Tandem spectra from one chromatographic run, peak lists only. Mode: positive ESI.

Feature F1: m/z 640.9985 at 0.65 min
- mz 641.006 intensity 1.00
- mz 637.990 intensity 0.16
- mz 631.092 intensity 0.12
- mz 622.602 intensity 0.12
- mz 614.124 intensity 0.19
- mz 602.021 intensity 0.38
- mz 540.021 intensity 0.13
- mz 459.977 intensity 0.13
- mz 435.983 intensity 0.17
- mz 169.051 intensity 0.14

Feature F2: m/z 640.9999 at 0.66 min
- mz 641.002 intensity 1.00
- mz 602.024 intensity 0.26
- mz 581.991 intensity 0.08
- mz 435.891 intensity 0.08
- mz 375.873 intensity 0.05
- mz 348.022 intensity 0.05
- mz 321.219 intensity 0.06
- mz 309.950 intensity 0.06
- mz 290.927 intensity 0.15
- mz 204.980 intensity 0.06

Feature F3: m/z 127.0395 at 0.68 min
- mz 127.040 intensity 1.00
- mz 124.029 intensity 0.05
- mz 116.972 intensity 0.04
- mz 84.960 intensity 0.26
- mz 84.944 intensity 0.05
- mz 84.044 intensity 0.04
- mz 83.089 intensity 0.06

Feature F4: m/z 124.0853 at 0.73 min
- mz 124.087 intensity 1.00
- mz 119.016 intensity 0.10
- mz 110.012 intensity 0.10
- mz 102.970 intensity 0.05

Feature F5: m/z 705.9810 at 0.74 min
- mz 705.981 intensity 0.54
- mz 677.979 intensity 0.08
- mz 645.011 intensity 0.32
- mz 644.013 intensity 1.00
- mz 604.019 intensity 0.07
- mz 602.016 intensity 0.14
- mz 590.490 intensity 0.10
- mz 437.002 intensity 0.09
- mz 206.968 intensity 0.07
- mz 168.004 intensity 0.08

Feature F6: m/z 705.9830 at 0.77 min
- mz 705.986 intensity 0.20
- mz 685.977 intensity 0.06
- mz 645.018 intensity 0.14
- mz 644.008 intensity 1.00
- mz 603.027 intensity 0.08
- mz 602.017 intensity 0.13
- mz 582.038 intensity 0.09
- mz 519.028 intensity 0.06
- mz 517.991 intensity 0.08
- mz 396.797 intensity 0.06

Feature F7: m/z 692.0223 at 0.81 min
- mz 678.527 intensity 0.11
- mz 667.975 intensity 0.12
- mz 666.993 intensity 0.17
- mz 623.010 intensity 0.10
- mz 622.026 intensity 1.00
- mz 566.684 intensity 0.12
- mz 549.480 intensity 0.09
- mz 540.004 intensity 0.16
- mz 522.000 intensity 0.09
- mz 384.299 intensity 0.11

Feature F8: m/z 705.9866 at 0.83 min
- mz 646.017 intensity 0.07
- mz 645.013 intensity 0.15
- mz 644.014 intensity 1.00
- mz 640.417 intensity 0.07
- mz 623.029 intensity 0.07
- mz 602.045 intensity 0.12
- mz 601.992 intensity 0.08
- mz 541.085 intensity 0.08
- mz 537.898 intensity 0.07
- mz 175.108 intensity 0.07

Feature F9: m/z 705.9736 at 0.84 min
- mz 705.977 intensity 0.45
- mz 646.008 intensity 0.10
- mz 645.012 intensity 0.23
- mz 644.010 intensity 1.00
- mz 602.026 intensity 0.39
- mz 543.085 intensity 0.09
- mz 408.070 intensity 0.09
- mz 301.945 intensity 0.09
- mz 278.183 intensity 0.09
- mz 229.928 intensity 0.11

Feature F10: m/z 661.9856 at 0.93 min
- mz 659.983 intensity 0.61
- mz 640.994 intensity 0.32
- mz 622.027 intensity 1.00
- mz 540.012 intensity 0.17
- mz 476.012 intensity 0.15
- mz 433.990 intensity 0.18
- mz 413.973 intensity 0.15
- mz 287.951 intensity 0.13
- mz 246.146 intensity 0.12
- mz 245.931 intensity 0.15

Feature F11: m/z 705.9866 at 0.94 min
- mz 705.988 intensity 0.64
- mz 645.013 intensity 0.31
- mz 644.010 intensity 1.00
- mz 643.955 intensity 0.13
- mz 643.910 intensity 0.08
- mz 622.390 intensity 0.07
- mz 622.045 intensity 0.11
- mz 602.044 intensity 0.15
- mz 601.992 intensity 0.13
- mz 225.929 intensity 0.14

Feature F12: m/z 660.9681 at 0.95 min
- mz 642.020 intensity 0.48
- mz 641.002 intensity 0.54
- mz 622.041 intensity 1.00
- mz 601.586 intensity 0.71
- mz 361.010 intensity 0.57
- mz 254.983 intensity 0.61
- mz 245.934 intensity 0.79
- mz 236.931 intensity 0.52
- mz 170.036 intensity 0.41
- mz 126.036 intensity 0.43

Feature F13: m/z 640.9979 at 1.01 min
- mz 641.007 intensity 1.00
- mz 637.974 intensity 0.22
- mz 615.515 intensity 0.20
- mz 602.016 intensity 0.77
- mz 597.955 intensity 0.21
- mz 594.634 intensity 0.20
- mz 582.014 intensity 0.20
- mz 468.980 intensity 0.22
- mz 399.445 intensity 0.24
- mz 187.951 intensity 0.20

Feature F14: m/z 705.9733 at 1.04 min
- mz 677.960 intensity 0.07
- mz 645.011 intensity 0.12
- mz 644.013 intensity 1.00
- mz 641.006 intensity 0.09
- mz 622.021 intensity 0.09
- mz 602.008 intensity 0.14
- mz 552.917 intensity 0.07
- mz 542.888 intensity 0.05
- mz 331.957 intensity 0.07
- mz 269.946 intensity 0.06

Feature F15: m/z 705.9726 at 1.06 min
- mz 662.897 intensity 0.07
- mz 644.007 intensity 1.00
- mz 643.949 intensity 0.19
- mz 602.022 intensity 0.19
- mz 582.024 intensity 0.11
- mz 579.076 intensity 0.07
- mz 537.999 intensity 0.12
- mz 537.936 intensity 0.07
- mz 346.175 intensity 0.09
- mz 88.120 intensity 0.09

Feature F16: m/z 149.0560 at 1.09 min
- mz 149.058 intensity 1.00
- mz 138.031 intensity 0.05
- mz 132.006 intensity 0.03
- mz 114.027 intensity 0.05
- mz 105.033 intensity 0.13
- mz 104.009 intensity 0.07
- mz 95.084 intensity 0.03
- mz 79.052 intensity 0.05

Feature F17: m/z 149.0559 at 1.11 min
- mz 149.058 intensity 1.00
- mz 144.980 intensity 0.04
- mz 137.005 intensity 0.06
- mz 132.004 intensity 0.11
- mz 122.009 intensity 0.07
- mz 106.013 intensity 0.05
- mz 105.031 intensity 0.08
- mz 95.050 intensity 0.07
- mz 88.015 intensity 0.06
- mz 86.093 intensity 0.05

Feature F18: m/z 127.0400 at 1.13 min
- mz 127.038 intensity 1.00
- mz 102.970 intensity 0.06
- mz 99.040 intensity 0.06
- mz 84.958 intensity 0.42

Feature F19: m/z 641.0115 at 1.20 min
- mz 641.003 intensity 1.00
- mz 637.982 intensity 0.13
- mz 604.812 intensity 0.11
- mz 603.017 intensity 0.17
- mz 602.024 intensity 0.58
- mz 540.000 intensity 0.16
- mz 517.993 intensity 0.13
- mz 485.891 intensity 0.13
- mz 247.925 intensity 0.11
- mz 214.964 intensity 0.12

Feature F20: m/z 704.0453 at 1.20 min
- mz 644.999 intensity 0.19
- mz 644.777 intensity 0.08
- mz 644.008 intensity 1.00
- mz 642.042 intensity 0.08
- mz 602.174 intensity 0.12
- mz 602.035 intensity 0.14
- mz 311.943 intensity 0.10
- mz 310.016 intensity 0.09
- mz 248.921 intensity 0.09
- mz 146.998 intensity 0.07

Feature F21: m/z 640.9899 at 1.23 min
- mz 602.438 intensity 0.14
- mz 602.015 intensity 1.00
- mz 587.111 intensity 0.20
- mz 558.106 intensity 0.18
- mz 545.163 intensity 0.16
- mz 447.420 intensity 0.20
- mz 419.993 intensity 0.15
- mz 330.952 intensity 0.20
- mz 246.919 intensity 0.17
- mz 135.056 intensity 0.15

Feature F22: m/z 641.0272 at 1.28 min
- mz 619.976 intensity 0.23
- mz 603.025 intensity 0.25
- mz 602.032 intensity 1.00
- mz 562.001 intensity 0.23
- mz 540.001 intensity 0.21
- mz 520.016 intensity 0.27
- mz 459.863 intensity 0.25
- mz 418.077 intensity 0.27
- mz 339.223 intensity 0.25
- mz 212.915 intensity 0.23

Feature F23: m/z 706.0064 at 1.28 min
- mz 704.009 intensity 0.06
- mz 645.046 intensity 0.08
- mz 645.011 intensity 0.12
- mz 644.456 intensity 0.06
- mz 644.072 intensity 0.07
- mz 644.008 intensity 1.00
- mz 640.995 intensity 0.11
- mz 602.009 intensity 0.07
- mz 572.449 intensity 0.06
- mz 174.872 intensity 0.07

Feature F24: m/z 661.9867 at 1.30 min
- mz 659.986 intensity 0.70
- mz 640.999 intensity 0.13
- mz 622.030 intensity 1.00
- mz 602.017 intensity 0.17
- mz 540.005 intensity 0.18
- mz 481.933 intensity 0.09
- mz 477.991 intensity 0.15
- mz 349.964 intensity 0.12
- mz 275.956 intensity 0.12
- mz 223.105 intensity 0.09

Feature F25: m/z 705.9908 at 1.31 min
- mz 685.981 intensity 0.14
- mz 645.953 intensity 0.11
- mz 645.029 intensity 0.15
- mz 644.011 intensity 1.00
- mz 622.029 intensity 0.17
- mz 602.026 intensity 0.45
- mz 582.018 intensity 0.13
- mz 542.014 intensity 0.19
- mz 372.985 intensity 0.11
- mz 111.044 intensity 0.10

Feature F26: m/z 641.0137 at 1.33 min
- mz 641.005 intensity 1.00
- mz 603.036 intensity 0.19
- mz 602.018 intensity 0.98
- mz 538.025 intensity 0.16
- mz 502.012 intensity 0.13
- mz 476.004 intensity 0.20
- mz 402.896 intensity 0.13
- mz 398.963 intensity 0.14
- mz 290.909 intensity 0.15
- mz 289.985 intensity 0.14

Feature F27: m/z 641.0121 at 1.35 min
- mz 603.034 intensity 0.50
- mz 602.011 intensity 1.00
- mz 582.133 intensity 0.28
- mz 562.035 intensity 0.36
- mz 562.004 intensity 0.34
- mz 498.901 intensity 0.46
- mz 457.864 intensity 0.29
- mz 391.962 intensity 0.40
- mz 329.998 intensity 0.33
- mz 234.927 intensity 0.36

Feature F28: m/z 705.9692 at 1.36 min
- mz 705.979 intensity 0.75
- mz 685.964 intensity 0.10
- mz 645.024 intensity 0.29
- mz 644.011 intensity 1.00
- mz 637.974 intensity 0.18
- mz 602.028 intensity 0.28
- mz 540.005 intensity 0.12
- mz 289.900 intensity 0.10
- mz 288.954 intensity 0.10
- mz 207.953 intensity 0.10

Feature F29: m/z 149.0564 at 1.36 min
- mz 149.060 intensity 1.00
- mz 138.000 intensity 0.07
- mz 132.004 intensity 0.09
- mz 130.948 intensity 0.06
- mz 130.086 intensity 0.07
- mz 122.020 intensity 0.09
- mz 106.032 intensity 0.04
- mz 105.033 intensity 0.06
- mz 105.020 intensity 0.04
- mz 84.958 intensity 0.04

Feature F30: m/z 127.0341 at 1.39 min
- mz 127.038 intensity 1.00
- mz 120.972 intensity 0.09
- mz 109.026 intensity 0.06
- mz 108.041 intensity 0.04
- mz 102.968 intensity 0.09
- mz 102.949 intensity 0.06
- mz 98.992 intensity 0.04
- mz 84.960 intensity 0.22
- mz 81.036 intensity 0.03

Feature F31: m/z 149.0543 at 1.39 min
- mz 141.128 intensity 0.45
- mz 106.031 intensity 0.38
- mz 105.033 intensity 1.00
- mz 105.001 intensity 0.51
- mz 102.075 intensity 0.42
- mz 87.041 intensity 0.55

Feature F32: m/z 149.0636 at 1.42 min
- mz 149.060 intensity 1.00
- mz 130.004 intensity 0.05
- mz 129.955 intensity 0.05
- mz 127.009 intensity 0.05
- mz 122.019 intensity 0.05
- mz 121.951 intensity 0.04
- mz 121.031 intensity 0.08
- mz 121.013 intensity 0.06
- mz 105.072 intensity 0.07
- mz 105.035 intensity 0.48

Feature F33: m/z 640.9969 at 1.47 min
- mz 641.006 intensity 0.71
- mz 622.020 intensity 0.12
- mz 602.022 intensity 1.00
- mz 582.024 intensity 0.17
- mz 562.021 intensity 0.17
- mz 540.006 intensity 0.16
- mz 517.998 intensity 0.11
- mz 402.223 intensity 0.11
- mz 393.973 intensity 0.11
- mz 306.992 intensity 0.12

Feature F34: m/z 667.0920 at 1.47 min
- mz 624.037 intensity 0.04
- mz 623.032 intensity 0.19
- mz 622.026 intensity 1.00
- mz 621.259 intensity 0.04
- mz 558.012 intensity 0.06
- mz 540.002 intensity 0.12
- mz 478.001 intensity 0.04
- mz 475.987 intensity 0.05
- mz 455.989 intensity 0.05
- mz 290.934 intensity 0.04

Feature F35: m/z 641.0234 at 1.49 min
- mz 621.986 intensity 0.54
- mz 620.115 intensity 0.71
- mz 602.019 intensity 0.98
- mz 582.023 intensity 0.69
- mz 581.991 intensity 0.75
- mz 541.997 intensity 0.83
- mz 540.022 intensity 0.79
- mz 518.004 intensity 1.00
- mz 288.713 intensity 0.54
- mz 280.930 intensity 0.73

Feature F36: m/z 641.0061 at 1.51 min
- mz 641.002 intensity 1.00
- mz 637.984 intensity 0.14
- mz 602.028 intensity 0.49
- mz 562.006 intensity 0.08
- mz 545.908 intensity 0.09
- mz 518.004 intensity 0.09
- mz 451.436 intensity 0.10
- mz 414.863 intensity 0.09
- mz 394.124 intensity 0.08
- mz 247.932 intensity 0.09

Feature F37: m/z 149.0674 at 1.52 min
- mz 131.997 intensity 0.36
- mz 127.001 intensity 0.45
- mz 110.007 intensity 0.40
- mz 106.035 intensity 0.53
- mz 105.034 intensity 1.00
- mz 88.037 intensity 0.57

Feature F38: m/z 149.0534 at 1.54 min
- mz 132.005 intensity 0.54
- mz 130.966 intensity 0.56
- mz 130.086 intensity 0.86
- mz 121.040 intensity 0.46
- mz 120.985 intensity 0.49
- mz 113.983 intensity 0.46
- mz 105.032 intensity 1.00
- mz 89.933 intensity 0.42
- mz 87.046 intensity 0.44
- mz 84.952 intensity 0.56

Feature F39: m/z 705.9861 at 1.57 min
- mz 705.984 intensity 0.49
- mz 645.022 intensity 0.11
- mz 644.012 intensity 1.00
- mz 643.914 intensity 0.08
- mz 622.022 intensity 0.13
- mz 602.020 intensity 0.19
- mz 594.789 intensity 0.07
- mz 587.908 intensity 0.06
- mz 462.040 intensity 0.08
- mz 290.860 intensity 0.07

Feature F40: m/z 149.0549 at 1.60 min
- mz 135.038 intensity 0.36
- mz 132.005 intensity 1.00
- mz 131.000 intensity 0.35
- mz 130.965 intensity 0.25
- mz 130.087 intensity 0.58
- mz 126.999 intensity 0.20
- mz 108.014 intensity 0.44
- mz 105.033 intensity 0.64
- mz 84.958 intensity 0.20

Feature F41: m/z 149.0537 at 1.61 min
- mz 132.009 intensity 0.38
- mz 131.954 intensity 0.46
- mz 130.080 intensity 0.25
- mz 105.034 intensity 1.00
- mz 91.053 intensity 0.37
- mz 88.954 intensity 0.44

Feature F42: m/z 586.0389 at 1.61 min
- mz 558.020 intensity 1.00
- mz 550.383 intensity 0.20
- mz 475.962 intensity 0.18
- mz 438.921 intensity 0.18
- mz 411.993 intensity 0.26
- mz 250.936 intensity 0.20
- mz 228.059 intensity 0.18
- mz 215.020 intensity 0.18
- mz 188.980 intensity 0.24
- mz 168.005 intensity 0.17

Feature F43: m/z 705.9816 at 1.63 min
- mz 705.980 intensity 0.47
- mz 685.968 intensity 0.05
- mz 645.013 intensity 0.10
- mz 644.009 intensity 1.00
- mz 643.872 intensity 0.07
- mz 640.999 intensity 0.05
- mz 622.027 intensity 0.05
- mz 602.028 intensity 0.11
- mz 582.010 intensity 0.04
- mz 83.059 intensity 0.06

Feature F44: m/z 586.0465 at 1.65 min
- mz 586.046 intensity 1.00
- mz 558.011 intensity 0.31
- mz 475.987 intensity 0.16
- mz 332.911 intensity 0.10
- mz 324.036 intensity 0.15
- mz 288.939 intensity 0.09
- mz 285.957 intensity 0.10
- mz 241.945 intensity 0.10
- mz 238.066 intensity 0.09
- mz 105.032 intensity 0.10

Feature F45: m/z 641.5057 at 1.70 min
- mz 641.515 intensity 0.37
- mz 622.003 intensity 0.17
- mz 602.024 intensity 1.00
- mz 573.962 intensity 0.17
- mz 418.010 intensity 0.14
- mz 416.978 intensity 0.14
- mz 366.921 intensity 0.13
- mz 364.971 intensity 0.13
- mz 287.946 intensity 0.29
- mz 228.904 intensity 0.14

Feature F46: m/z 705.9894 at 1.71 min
- mz 705.989 intensity 0.30
- mz 674.556 intensity 0.06
- mz 645.014 intensity 0.17
- mz 644.011 intensity 1.00
- mz 622.014 intensity 0.07
- mz 602.024 intensity 0.20
- mz 372.969 intensity 0.06
- mz 372.695 intensity 0.06
- mz 331.093 intensity 0.07
- mz 90.975 intensity 0.08

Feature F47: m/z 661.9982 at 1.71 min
- mz 659.990 intensity 0.29
- mz 642.494 intensity 0.09
- mz 641.008 intensity 0.10
- mz 622.032 intensity 1.00
- mz 475.989 intensity 0.13
- mz 347.222 intensity 0.09
- mz 343.984 intensity 0.11
- mz 337.100 intensity 0.10
- mz 274.933 intensity 0.19
- mz 245.999 intensity 0.11

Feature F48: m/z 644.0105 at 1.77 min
- mz 644.011 intensity 1.00
- mz 642.000 intensity 0.01
- mz 641.500 intensity 0.04
- mz 641.007 intensity 0.15
- mz 622.009 intensity 0.01
- mz 609.322 intensity 0.01
- mz 602.022 intensity 0.03
- mz 268.924 intensity 0.01

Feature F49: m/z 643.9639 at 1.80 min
- mz 641.514 intensity 0.53
- mz 641.004 intensity 0.93
- mz 602.016 intensity 1.00
- mz 542.000 intensity 0.38
- mz 457.006 intensity 0.15
- mz 282.771 intensity 0.15
- mz 247.934 intensity 0.18
- mz 245.939 intensity 0.24
- mz 210.926 intensity 0.15
- mz 186.962 intensity 0.19

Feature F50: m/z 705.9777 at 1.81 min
- mz 705.976 intensity 0.41
- mz 647.802 intensity 0.10
- mz 645.011 intensity 0.21
- mz 644.012 intensity 1.00
- mz 622.031 intensity 0.16
- mz 602.027 intensity 0.33
- mz 580.437 intensity 0.13
- mz 484.943 intensity 0.14
- mz 348.034 intensity 0.11
- mz 84.989 intensity 0.11

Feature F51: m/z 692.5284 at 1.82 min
- mz 667.002 intensity 0.25
- mz 658.998 intensity 0.12
- mz 623.038 intensity 0.21
- mz 622.024 intensity 1.00
- mz 621.957 intensity 0.14
- mz 602.028 intensity 0.22
- mz 564.879 intensity 0.12
- mz 538.045 intensity 0.11
- mz 358.956 intensity 0.13
- mz 153.005 intensity 0.11

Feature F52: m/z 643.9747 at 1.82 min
- mz 641.999 intensity 0.33
- mz 641.509 intensity 0.31
- mz 641.006 intensity 0.70
- mz 602.025 intensity 1.00
- mz 545.824 intensity 0.32
- mz 449.967 intensity 0.26
- mz 315.134 intensity 0.27
- mz 272.947 intensity 0.27
- mz 246.921 intensity 0.30
- mz 182.932 intensity 0.25

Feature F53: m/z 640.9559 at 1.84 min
- mz 603.017 intensity 0.12
- mz 602.027 intensity 1.00
- mz 582.014 intensity 0.23
- mz 538.021 intensity 0.16
- mz 535.600 intensity 0.12
- mz 400.097 intensity 0.12
- mz 332.953 intensity 0.11
- mz 288.938 intensity 0.16
- mz 252.975 intensity 0.11
- mz 135.007 intensity 0.11

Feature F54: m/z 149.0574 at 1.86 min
- mz 149.059 intensity 1.00
- mz 134.993 intensity 0.06
- mz 132.000 intensity 0.04
- mz 113.015 intensity 0.04
- mz 108.057 intensity 0.04
- mz 105.036 intensity 0.12
- mz 104.008 intensity 0.05
- mz 99.070 intensity 0.06
- mz 78.997 intensity 0.03

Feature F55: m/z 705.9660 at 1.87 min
- mz 645.926 intensity 0.09
- mz 645.016 intensity 0.23
- mz 644.096 intensity 0.12
- mz 644.006 intensity 1.00
- mz 622.022 intensity 0.12
- mz 602.024 intensity 0.35
- mz 581.968 intensity 0.09
- mz 356.066 intensity 0.11
- mz 336.815 intensity 0.10
- mz 303.932 intensity 0.08

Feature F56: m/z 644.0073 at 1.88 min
- mz 644.012 intensity 1.00
- mz 641.503 intensity 0.07
- mz 641.003 intensity 0.20
- mz 622.022 intensity 0.02
- mz 603.024 intensity 0.03
- mz 602.025 intensity 0.10
- mz 521.998 intensity 0.03
- mz 319.038 intensity 0.02
- mz 271.955 intensity 0.02
- mz 152.987 intensity 0.02

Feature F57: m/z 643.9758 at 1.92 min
- mz 641.500 intensity 0.22
- mz 641.006 intensity 1.00
- mz 603.010 intensity 0.24
- mz 602.022 intensity 0.41
- mz 522.001 intensity 0.20
- mz 498.005 intensity 0.15
- mz 455.985 intensity 0.15
- mz 448.183 intensity 0.15
- mz 353.966 intensity 0.13
- mz 246.918 intensity 0.18

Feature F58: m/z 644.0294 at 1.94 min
- mz 641.503 intensity 0.27
- mz 641.004 intensity 0.80
- mz 603.008 intensity 0.19
- mz 602.959 intensity 0.18
- mz 602.020 intensity 1.00
- mz 601.976 intensity 0.20
- mz 587.145 intensity 0.18
- mz 538.013 intensity 0.19
- mz 289.990 intensity 0.15
- mz 241.897 intensity 0.17

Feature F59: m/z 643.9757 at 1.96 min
- mz 641.514 intensity 0.30
- mz 641.006 intensity 0.96
- mz 617.957 intensity 0.16
- mz 603.026 intensity 0.18
- mz 602.022 intensity 1.00
- mz 601.969 intensity 0.23
- mz 598.988 intensity 0.18
- mz 583.016 intensity 0.17
- mz 582.011 intensity 0.21
- mz 486.075 intensity 0.19

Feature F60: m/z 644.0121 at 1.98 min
- mz 644.011 intensity 1.00
- mz 641.502 intensity 0.04
- mz 641.011 intensity 0.12
- mz 640.962 intensity 0.02
- mz 602.017 intensity 0.06
- mz 521.921 intensity 0.01
- mz 520.010 intensity 0.01
- mz 518.001 intensity 0.01
- mz 310.996 intensity 0.01
- mz 244.930 intensity 0.01

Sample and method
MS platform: impact
Sample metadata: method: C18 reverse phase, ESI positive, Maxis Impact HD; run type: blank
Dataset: Malawi Legume Study
Keywords: Stool, metabolomics
